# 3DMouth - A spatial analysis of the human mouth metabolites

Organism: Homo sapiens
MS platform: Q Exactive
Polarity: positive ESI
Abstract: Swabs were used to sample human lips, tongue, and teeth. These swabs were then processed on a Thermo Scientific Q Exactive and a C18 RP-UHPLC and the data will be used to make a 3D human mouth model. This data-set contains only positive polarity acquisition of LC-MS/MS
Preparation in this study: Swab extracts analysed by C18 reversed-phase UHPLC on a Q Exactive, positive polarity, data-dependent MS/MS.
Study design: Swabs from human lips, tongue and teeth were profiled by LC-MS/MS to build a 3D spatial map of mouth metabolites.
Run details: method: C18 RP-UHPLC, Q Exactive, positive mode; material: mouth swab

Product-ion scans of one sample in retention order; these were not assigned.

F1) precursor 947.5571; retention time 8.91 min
peaks <- data.frame(mz_values = c(89.060, 95.016, 103.076, 104.079, 133.086, 147.047, 147.101, 348.180, 577.369, 595.381, 596.385, 769.422, 770.427, 947.559),
  intensity_values = c(9, 4, 81, 5, 5, 6, 14, 6, 3, 10, 3, 11, 4, 100))

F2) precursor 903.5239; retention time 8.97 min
peaks <- data.frame(mz_values = c(87.045, 89.060, 95.016, 103.076, 104.079, 133.086, 147.047, 147.101, 225.042, 348.181, 551.353, 725.397, 903.533),
  intensity_values = c(5, 13, 7, 100, 6, 7, 8, 21, 4, 4, 5, 7, 78))

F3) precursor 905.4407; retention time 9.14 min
peaks <- data.frame(mz_values = c(87.044, 89.060, 91.058, 95.016, 103.076, 104.079, 133.086, 147.047, 147.101, 225.042, 905.439),
  intensity_values = c(3, 9, 3, 4, 68, 5, 6, 6, 14, 3, 100))

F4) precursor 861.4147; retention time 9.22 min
peaks <- data.frame(mz_values = c(87.045, 89.060, 95.016, 103.076, 104.079, 133.086, 147.047, 147.101, 225.043, 861.414),
  intensity_values = c(4, 11, 7, 90, 5, 8, 8, 19, 5, 100))

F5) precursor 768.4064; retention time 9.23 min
peaks <- data.frame(mz_values = c(89.060, 103.076, 104.079, 147.047, 147.101, 167.055, 225.042, 237.079, 299.061),
  intensity_values = c(5, 100, 5, 8, 26, 12, 5, 6, 13))

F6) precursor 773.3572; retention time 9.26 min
peaks <- data.frame(mz_values = c(87.044, 89.060, 91.058, 95.016, 103.076, 104.079, 133.086, 145.068, 147.047, 147.101, 225.042, 299.061, 773.360),
  intensity_values = c(2, 7, 3, 7, 56, 4, 4, 3, 8, 14, 3, 2, 100))

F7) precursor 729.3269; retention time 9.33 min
peaks <- data.frame(mz_values = c(87.044, 89.060, 91.058, 95.016, 103.076, 104.079, 133.086, 145.068, 147.047, 147.101, 191.073, 225.043, 299.061, 729.333),
  intensity_values = c(3, 9, 4, 7, 64, 3, 5, 3, 8, 16, 3, 4, 3, 100))

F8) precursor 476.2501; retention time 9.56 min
peaks <- data.frame(mz_values = c(111.045, 155.072, 173.080, 200.237, 201.244, 217.108, 389.186, 433.207, 434.210),
  intensity_values = c(6, 91, 19, 100, 21, 18, 10, 75, 22))

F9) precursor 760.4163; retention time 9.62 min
peaks <- data.frame(mz_values = c(87.044, 89.060, 91.058, 95.016, 103.076, 104.079, 133.086, 145.068, 147.047, 147.101, 167.055, 191.073, 225.042, 299.061),
  intensity_values = c(5, 14, 7, 10, 100, 5, 8, 4, 14, 23, 4, 4, 7, 7))

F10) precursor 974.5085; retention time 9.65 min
peaks <- data.frame(mz_values = c(87.045, 89.060, 91.058, 95.016, 103.076, 133.086, 147.047, 147.101, 167.055, 225.043, 239.095, 299.061),
  intensity_values = c(5, 10, 7, 5, 100, 6, 10, 25, 7, 5, 18, 11))

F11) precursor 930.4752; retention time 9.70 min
peaks <- data.frame(mz_values = c(87.045, 89.060, 91.058, 95.016, 103.076, 104.079, 133.086, 147.047, 147.101, 167.055, 191.073, 225.042, 239.095, 299.061),
  intensity_values = c(4, 9, 5, 5, 100, 5, 5, 12, 23, 7, 4, 5, 15, 10))

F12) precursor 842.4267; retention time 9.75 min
peaks <- data.frame(mz_values = c(87.045, 89.060, 91.058, 95.016, 103.076, 104.079, 147.047, 147.101, 167.055, 225.042, 237.079, 239.095, 299.061),
  intensity_values = c(4, 7, 6, 5, 100, 4, 9, 24, 6, 5, 6, 11, 9))
